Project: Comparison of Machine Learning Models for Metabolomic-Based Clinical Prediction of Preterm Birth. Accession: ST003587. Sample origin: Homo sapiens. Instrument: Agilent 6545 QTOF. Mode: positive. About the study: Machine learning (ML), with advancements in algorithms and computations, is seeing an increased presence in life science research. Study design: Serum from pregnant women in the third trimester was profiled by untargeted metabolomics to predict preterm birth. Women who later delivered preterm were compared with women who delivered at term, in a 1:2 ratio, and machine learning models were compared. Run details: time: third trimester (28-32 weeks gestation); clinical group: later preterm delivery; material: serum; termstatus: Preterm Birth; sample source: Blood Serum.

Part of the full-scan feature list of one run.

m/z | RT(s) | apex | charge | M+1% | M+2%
69.495 | 9 | 3.6e2 | - | - | -
105.955 | 11 | 3.6e2 | - | - | -
125.961 | 12 | 3.6e2 | - | - | -
82.022 | 13 | 3.4e2 | - | - | -
69.494 | 18 | 3.9e2 | - | - | -
91.007 | 22 | 4.7e2 | - | - | -
123.092 | 26 | 3.7e2 | - | - | -
177.006 | 27 | 4.3e2 | - | - | -
63.003 | 27 | 3.6e2 | - | - | -
98.984 | 34 | 3.6e2 | - | - | -
86.517 | 34 | 4.4e2 | - | - | -
82.021 | 35 | 3.5e2 | - | - | -
56.964 | 41 | 4.0e2 | - | - | -
107.966 | 41 | 3.8e2 | - | - | -
69.495 | 42 | 3.8e2 | - | - | -
157.083 | 43 | 1.5e3 | - | - | -
70.513 | 43 | 4.6e2 | - | - | -
86.517 | 44 | 4.1e2 | - | - | -
74.531 | 44 | 4.8e2 | - | - | -
63.003 | 44 | 4.7e2 | - | - | -
68.982 | 45 | 4.4e2 | - | - | -
188.919 | 45 | 3.9e2 | - | - | -
87.993 | 45 | 7.7e2 | - | - | -
74.032 | 45 | 5.3e2 | - | - | -
151.950 | 45 | 5.1e2 | - | - | -
121.993 | 45 | 4.7e2 | - | - | -
177.006 | 45 | 4.2e2 | - | - | -
149.953 | 45 | 8.5e2 | - | - | -
214.917 | 45 | 7.3e2 | - | - | -
88.990 | 45 | 7.1e2 | - | - | -
58.997 | 45 | 6.1e2 | - | - | -
77.008 | 46 | 1.2e3 | - | - | -
110.008 | 46 | 9.3e2 | - | - | -
128.019 | 46 | 5.8e2 | - | - | -
309.165 | 46 | 1.6e3 | - | - | -
116.070 | 46 | 4.7e2 | - | - | -
133.097 | 46 | 4.7e2 | - | - | -
224.127 | 46 | 3.6e2 | - | - | -
156.077 | 47 | 5.3e2 | - | - | -
310.186 | 47 | 4.9e2 | - | - | -
220.934 | 47 | 1.3e3 | - | - | -
204.957 | 47 | 6.2e2 | - | - | -
152.947 | 47 | 4.7e2 | - | - | -
288.921 | 47 | 1.4e3 | - | - | -
272.944 | 47 | 8.1e2 | - | - | -
424.895 | 47 | 5.4e2 | - | - | -
356.907 | 47 | 5.2e2 | - | - | -
161.128 | 47 | 5.1e2 | - | - | -
243.940 | 47 | 4.0e2 | - | - | -
408.918 | 47 | 3.9e2 | - | - | -
189.160 | 48 | 1.4e3 | - | - | -
212.040 | 48 | 4.4e2 | - | - | -
156.042 | 48 | 3.9e2 | - | - | -
169.094 | 48 | 9.5e2 | - | - | -
327.051 | 48 | 1.3e3 | - | - | -
287.069 | 48 | 4.5e2 | - | - | -
259.064 | 49 | 4.8e2 | - | - | -
235.056 | 49 | 3.6e2 | - | - | -
786.822 | 49 | 3.8e2 | - | - | -
736.855 | 49 | 1.1e3 | - | - | -
676.858 | 49 | 5.4e2 | - | - | -
744.846 | 49 | 4.8e2 | - | - | -
608.873 | 49 | 4.8e2 | - | - | -
710.848 | 49 | 4.1e2 | - | - | -
974.810 | 50 | 2.2e3 | - | - | -
668.867 | 50 | 1.1e3 | - | - | -
378.899 | 50 | 1.0e3 | - | - | -
446.886 | 50 | 1.0e3 | - | - | -
804.842 | 50 | 8.0e2 | - | - | -
310.912 | 50 | 6.8e2 | - | - | -
872.829 | 50 | 6.5e2 | - | - | -
600.880 | 50 | 6.2e2 | - | - | -
514.874 | 50 | 6.1e2 | - | - | -
174.938 | 50 | 6.1e2 | - | - | -
582.861 | 50 | 6.0e2 | - | - | -
106.951 | 50 | 5.5e2 | - | - | -
940.815 | 50 | 5.2e2 | - | - | -
718.835 | 50 | 4.4e2 | - | - | -
880.820 | 50 | 3.7e2 | - | - | -
244.924 | 50 | 3.5e2 | - | - | -
454.202 | 50 | 1.1e3 | - | - | -
620.027 | 50 | 4.2e2 | - | - | -
488.871 | 51 | 2.3e3 | - | - | -
556.858 | 51 | 2.1e3 | - | - | -
624.846 | 51 | 1.9e3 | - | - | -
692.833 | 51 | 1.8e3 | - | - | -
552.040 | 51 | 7.7e2 | - | - | -
302.073 | 51 | 3.9e2 | - | - | -
553.167 | 51 | 1.5e3 | - | - | -
284.909 | 51 | 9.1e2 | - | - | -
422.881 | 51 | 8.8e2 | - | - | -
673.168 | 51 | 7.9e2 | - | - | -
546.829 | 51 | 7.1e2 | - | - | -
354.893 | 51 | 6.6e2 | - | - | -
410.854 | 51 | 1.2e3 | - | - | -
232.896 | 51 | 1.1e3 | - | - | -
342.868 | 51 | 7.8e2 | - | - | -
412.852 | 51 | 7.2e2 | - | - | -
478.841 | 51 | 7.1e2 | - | - | -
480.839 | 51 | 5.0e2 | - | - | -
234.894 | 51 | 4.5e2 | - | - | -
538.798 | 51 | 4.3e2 | - | - | -
344.865 | 52 | 4.5e2 | - | - | -
468.812 | 52 | 3.7e2 | - | - | -
470.810 | 52 | 3.6e2 | - | - | -
274.880 | 52 | 6.7e2 | - | - | -
402.823 | 52 | 5.6e2 | - | - | -
400.826 | 52 | 4.7e2 | - | - | -
364.052 | 52 | 1.0e3 | - | - | -
208.890 | 52 | 8.5e2 | - | - | -
276.877 | 52 | 3.8e2 | - | - | -
206.894 | 53 | 1.6e3 | - | - | -
317.157 | 53 | 7.3e2 | - | - | -
266.850 | 53 | 6.6e2 | - | - | -
406.037 | 53 | 5.8e2 | - | - | -
225.034 | 53 | 4.8e2 | - | - | -
134.018 | 53 | 4.6e2 | - | - | -
264.852 | 53 | 5.8e2 | - | - | -
150.112 | 54 | 3.7e2 | - | - | -
219.026 | 54 | 1.3e3 | - | - | -
372.736 | 54 | 1.1e3 | - | - | -
193.155 | 54 | 1.1e3 | - | - | -
137.070 | 54 | 6.8e2 | - | - | -
432.692 | 54 | 6.5e2 | - | - | -
189.134 | 54 | 5.9e2 | - | - | -
488.654 | 54 | 4.7e2 | - | - | -
151.144 | 54 | 4.4e2 | - | - | -
376.730 | 54 | 3.5e2 | - | - | -
258.817 | 55 | 1.2e3 | - | - | -
156.042 | 55 | 1.1e3 | - | - | -
96.922 | 55 | 7.7e2 | - | - | -
430.695 | 55 | 7.1e2 | - | - | -
316.775 | 55 | 5.8e2 | - | - | -
490.650 | 55 | 4.8e2 | - | - | -
200.859 | 55 | 4.4e2 | - | - | -
138.906 | 55 | 4.4e2 | - | - | -
60.055 | 55 | 4.3e2 | - | - | -
76.075 | 55 | 4.0e2 | - | - | -
198.862 | 55 | 1.4e3 | - | - | -
152.022 | 55 | 1.2e3 | - | - | -
129.102 | 55 | 6.9e2 | - | - | -
370.740 | 55 | 5.4e2 | - | - | -
98.919 | 55 | 3.7e2 | - | - | -
548.609 | 55 | 3.7e2 | - | - | -
220.154 | 55 | 3.4e2 | - | - | -
254.823 | 55 | 1.8e3 | - | - | -
314.778 | 55 | 1.0e3 | - | - | -
82.944 | 55 | 8.6e2 | - | - | -
249.107 | 55 | 7.2e2 | - | - | -
312.781 | 55 | 6.2e2 | - | - | -
196.865 | 56 | 1.5e3 | - | - | -
154.059 | 56 | 1.2e3 | - | - | -
374.734 | 56 | 7.3e2 | - | - | -
328.128 | 56 | 6.7e2 | - | - | -
494.841 | 56 | 5.8e2 | - | - | -
164.029 | 56 | 4.1e2 | - | - | -
177.134 | 56 | 3.7e2 | - | - | -
496.838 | 56 | 3.7e2 | - | - | -
182.058 | 56 | 1.3e3 | - | - | -
318.969 | 56 | 1.1e3 | - | - | -
160.035 | 56 | 8.6e2 | - | - | -
231.043 | 56 | 8.2e2 | - | - | -
191.040 | 56 | 8.1e2 | - | - | -
376.927 | 56 | 6.3e2 | - | - | -
316.110 | 56 | 5.6e2 | - | - | -
170.080 | 56 | 1.3e3 | - | - | -
261.012 | 56 | 1.1e3 | - | - | -
169.058 | 56 | 8.3e2 | - | - | -
378.924 | 56 | 6.7e2 | - | - | -
187.068 | 56 | 4.9e2 | - | - | -
257.160 | 56 | 4.5e2 | - | - | -
455.964 | 56 | 4.3e2 | - | - | -
219.170 | 57 | 1.5e3 | - | - | -
396.008 | 57 | 9.3e2 | - | - | -
320.966 | 57 | 7.4e2 | - | - | -
398.005 | 57 | 6.5e2 | - | - | -
453.966 | 57 | 4.1e2 | - | - | -
263.008 | 57 | 3.9e2 | - | - | -
100.112 | 57 | 1.7e3 | - | - | -
237.051 | 57 | 1.0e3 | - | - | -
332.167 | 57 | 7.4e2 | - | - | -
138.091 | 58 | 4.1e2 | - | - | -
303.133 | 58 | 3.5e2 | - | - | -
215.176 | 58 | 1.2e3 | - | - | -
365.300 | 58 | 1.1e3 | - | - | -
208.154 | 58 | 1.1e3 | - | - | -
234.170 | 58 | 8.3e2 | - | - | -
176.128 | 58 | 8.0e2 | - | - | -
306.152 | 58 | 7.0e2 | - | - | -
143.117 | 58 | 7.0e2 | - | - | -
198.113 | 58 | 6.5e2 | - | - | -
162.051 | 58 | 5.7e2 | - | - | -
99.092 | 58 | 4.6e2 | - | - | -
195.074 | 58 | 4.4e2 | - | - | -
190.143 | 58 | 4.1e2 | - | - | -
299.196 | 58 | 3.8e2 | - | - | -
271.212 | 58 | 3.7e2 | - | - | -
345.273 | 58 | 3.7e2 | - | - | -
201.160 | 58 | 3.4e2 | - | - | -
208.069 | 58 | 1.6e3 | - | - | -
395.302 | 58 | 1.4e3 | - | - | -
218.175 | 58 | 1.2e3 | - | - | -
203.142 | 58 | 1.2e3 | - | - | -
215.141 | 58 | 9.3e2 | - | - | -
439.328 | 58 | 7.1e2 | - | - | -
172.133 | 58 | 7.1e2 | - | - | -
397.299 | 58 | 6.0e2 | - | - | -
123.116 | 58 | 5.5e2 | - | - | -
270.957 | 58 | 5.5e2 | - | - | -
351.276 | 58 | 4.3e2 | - | - | -
172.169 | 58 | 4.3e2 | - | - | -
156.101 | 58 | 3.9e2 | - | - | -
302.213 | 58 | 3.8e2 | - | - | -
292.192 | 58 | 3.5e2 | - | - | -
263.109 | 59 | 2.2e3 | - | - | -
208.094 | 59 | 9.3e2 | - | - | -
204.159 | 59 | 8.2e2 | - | - | -
216.159 | 59 | 7.3e2 | - | - | -
154.084 | 59 | 6.9e2 | - | - | -
282.119 | 59 | 5.1e2 | - | - | -
217.155 | 59 | 4.8e2 | - | - | -
98.096 | 59 | 4.5e2 | - | - | -
168.100 | 59 | 3.6e2 | - | - | -
116.106 | 59 | 7.2e2 | - | - | -
328.222 | 59 | 6.7e2 | - | - | -
219.084 | 59 | 5.9e2 | - | - | -
446.174 | 59 | 5.7e2 | - | - | -
171.149 | 59 | 5.0e2 | - | - | -
311.196 | 59 | 4.0e2 | - | - | -
186.149 | 59 | 1.2e3 | - | - | -
180.101 | 59 | 1.1e3 | - | - | -
152.069 | 59 | 6.1e2 | - | - | -
157.097 | 59 | 5.9e2 | - | - | -
277.219 | 59 | 4.5e2 | - | - | -
231.144 | 59 | 3.6e2 | - | - | -
200.164 | 59 | 3.5e2 | - | - | -
123.092 | 60 | 1.5e3 | - | - | -
241.155 | 60 | 8.7e2 | - | - | -
146.092 | 60 | 6.8e2 | - | - | -
337.145 | 60 | 5.2e2 | - | - | -
199.143 | 60 | 3.9e2 | - | - | -
168.076 | 60 | 3.9e2 | - | - | -
147.076 | 60 | 1.9e3 | - | - | -
148.060 | 60 | 5.8e2 | - | - | -
269.185 | 60 | 4.5e2 | - | - | -
102.055 | 60 | 4.2e2 | - | - | -
147.119 | 60 | 4.2e2 | - | - | -
200.126 | 60 | 3.8e2 | - | - | -
215.015 | 60 | 3.4e2 | - | - | -
102.127 | 60 | 1.9e3 | - | - | -
291.104 | 60 | 1.3e3 | - | - | -
213.123 | 60 | 1.0e3 | - | - | -
224.089 | 60 | 7.7e2 | - | - | -
90.055 | 60 | 5.2e2 | - | - | -
172.040 | 60 | 4.6e2 | - | - | -
120.065 | 61 | 1.1e3 | - | - | -
216.098 | 61 | 4.8e2 | - | - | -
232.118 | 61 | 3.4e2 | - | - | -
129.066 | 61 | 5.1e2 | - | - | -
194.556 | 61 | 4.9e2 | - | - | -
205.068 | 61 | 4.9e2 | - | - | -
205.048 | 61 | 2.1e3 | - | - | -
70.065 | 61 | 9.2e2 | - | - | -
136.075 | 61 | 8.7e2 | - | - | -
320.157 | 61 | 6.6e2 | - | - | -
176.101 | 61 | 3.9e2 | - | - | -
159.028 | 62 | 1.6e3 | - | - | -
262.128 | 62 | 1.1e3 | - | - | -
133.079 | 62 | 8.3e2 | - | - | -
204.124 | 62 | 4.8e2 | - | - | -
165.056 | 62 | 4.3e2 | - | - | -
219.098 | 62 | 4.0e2 | - | - | -
172.097 | 62 | 3.8e2 | - | - | -
153.065 | 62 | 3.6e2 | - | - | -
178.123 | 62 | 3.4e2 | - | - | -
186.112 | 62 | 2.2e3 | - | - | -
261.094 | 62 | 8.7e2 | - | - | -
142.047 | 62 | 5.0e2 | - | - | -
234.067 | 62 | 4.5e2 | - | - | -
289.106 | 62 | 3.6e2 | - | - | -
150.058 | 62 | 2.2e3 | - | - | -
231.084 | 62 | 1.3e3 | - | - | -
202.108 | 62 | 1.2e3 | - | - | -
160.097 | 62 | 9.0e2 | - | - | -
126.055 | 62 | 8.7e2 | - | - | -
210.074 | 62 | 3.6e2 | - | - | -
203.111 | 62 | 3.5e2 | - | - | -
217.118 | 63 | 9.0e2 | - | - | -
174.113 | 63 | 6.0e2 | - | - | -
284.169 | 63 | 5.9e2 | - | - | -
104.071 | 63 | 4.5e2 | - | - | -
198.074 | 63 | 1.6e3 | - | - | -
128.070 | 63 | 7.7e2 | - | - | -
247.078 | 63 | 6.1e2 | - | - | -
209.090 | 63 | 5.2e2 | - | - | -
187.110 | 63 | 4.5e2 | - | - | -
246.103 | 63 | 3.6e2 | - | - | -
162.076 | 63 | 3.4e2 | - | - | -
127.047 | 63 | 1.7e3 | - | - | -
188.128 | 63 | 1.5e3 | - | - | -
218.103 | 63 | 1.3e3 | - | - | -
229.118 | 63 | 1.0e3 | - | - | -
220.118 | 63 | 7.2e2 | - | - | -
159.063 | 63 | 7.0e2 | - | - | -
133.031 | 63 | 5.9e2 | - | - | -
176.092 | 63 | 3.8e2 | - | - | -
137.046 | 64 | 1.4e3 | - | - | -
140.031 | 64 | 7.8e2 | - | - | -
188.092 | 64 | 7.6e2 | - | - | -
192.086 | 64 | 5.7e2 | - | - | -
187.090 | 64 | 4.9e2 | - | - | -
240.084 | 64 | 4.1e2 | - | - | -
174.014 | 64 | 3.5e2 | - | - | -
156.138 | 64 | 1.5e3 | - | - | -
190.107 | 64 | 9.9e2 | - | - | -
131.089 | 64 | 3.8e2 | - | - | -
152.031 | 64 | 7.9e2 | - | - | -
184.058 | 66 | 4.9e2 | - | - | -
131.053 | 66 | 4.6e2 | - | - | -
175.048 | 66 | 3.6e2 | - | - | -
90.091 | 66 | 5.5e2 | - | - | -
261.022 | 67 | 2.2e3 | - | - | -
294.154 | 67 | 4.1e2 | - | - | -
224.936 | 67 | 6.5e2 | - | - | -
100.075 | 67 | 5.1e2 | - | - | -
98.984 | 68 | 1.6e3 | - | - | -
202.060 | 68 | 7.3e2 | - | - | -
166.978 | 68 | 5.4e2 | - | - | -
184.948 | 68 | 4.0e2 | - | - | -
108.913 | 68 | 4.0e2 | - | - | -
226.934 | 68 | 3.7e2 | - | - | -
223.049 | 68 | 1.1e3 | - | - | -
133.926 | 68 | 4.9e2 | - | - | -
172.956 | 68 | 3.5e2 | - | - | -
182.951 | 69 | 7.9e2 | - | - | -
238.013 | 69 | 2.1e3 | - | - | -
129.052 | 69 | 9.1e2 | - | - | -
176.550 | 69 | 5.3e2 | - | - | -
156.036 | 69 | 1.6e3 | - | - | -
104.039 | 69 | 1.3e3 | - | - | -
154.047 | 69 | 9.1e2 | - | - | -
213.037 | 69 | 6.1e2 | - | - | -
88.018 | 69 | 3.9e2 | - | - | -
229.066 | 70 | 1.7e3 | - | - | -
131.929 | 70 | 1.2e3 | - | - | -
146.974 | 70 | 6.6e2 | - | - | -
161.029 | 70 | 4.1e2 | - | - | -
228.978 | 70 | 3.5e2 | - | - | -
289.019 | 70 | 3.4e2 | - | - | -
188.000 | 71 | 1.0e3 | - | - | -
81.009 | 71 | 9.7e2 | - | - | -
112.990 | 71 | 7.1e2 | - | - | -
157.083 | 71 | 5.1e2 | - | - | -
215.069 | 71 | 1.8e3 | - | - | -
114.025 | 71 | 1.3e3 | - | - | -
158.044 | 71 | 1.3e3 | - | - | -
120.014 | 71 | 8.3e2 | - | - | -
77.513 | 71 | 4.8e2 | - | - | -
113.030 | 71 | 8.8e2 | - | - | -
286.044 | 71 | 6.1e2 | - | - | -
191.972 | 72 | 6.6e2 | - | - | -
90.507 | 72 | 3.9e2 | - | - | -
198.989 | 72 | 3.5e2 | - | - | -
75.010 | 72 | 1.8e3 | - | - | -
85.498 | 72 | 8.6e2 | - | - | -
94.017 | 72 | 7.5e2 | - | - | -
78.997 | 72 | 5.3e2 | - | - | -
87.019 | 72 | 4.1e2 | - | - | -
178.010 | 72 | 3.8e2 | - | - | -
107.950 | 72 | 8.3e2 | - | - | -
163.976 | 72 | 3.8e2 | - | - | -
136.048 | 73 | 9.2e2 | - | - | -
193.997 | 73 | 8.4e2 | - | - | -
155.030 | 73 | 5.0e2 | - | - | -
244.993 | 73 | 4.1e2 | - | - | -
191.053 | 73 | 1.3e3 | - | - | -
943.987 | 73 | 3.7e2 | - | - | -
149.046 | 73 | 1.9e3 | - | - | -
205.047 | 73 | 8.0e2 | - | - | -
118.943 | 73 | 3.9e2 | - | - | -
325.110 | 74 | 9.2e2 | - | - | -
196.042 | 74 | 8.7e2 | - | - | -
111.020 | 74 | 5.0e2 | - | - | -
175.117 | 74 | 4.8e2 | - | - | -
162.050 | 74 | 3.7e2 | - | - | -
284.169 | 74 | 1.0e3 | - | - | -
234.169 | 74 | 6.9e2 | - | - | -
219.084 | 74 | 6.4e2 | - | - | -
251.043 | 74 | 6.4e2 | - | - | -
391.076 | 74 | 5.3e2 | - | - | -
299.029 | 74 | 1.3e3 | - | - | -
167.091 | 74 | 1.0e3 | - | - | -
130.526 | 74 | 6.7e2 | - | - | -
196.096 | 74 | 6.5e2 | - | - | -
203.138 | 74 | 6.0e2 | - | - | -
267.058 | 74 | 5.2e2 | - | - | -
287.195 | 74 | 4.9e2 | - | - | -
226.044 | 74 | 4.7e2 | - | - | -
110.059 | 74 | 4.6e2 | - | - | -
227.139 | 74 | 3.8e2 | - | - | -
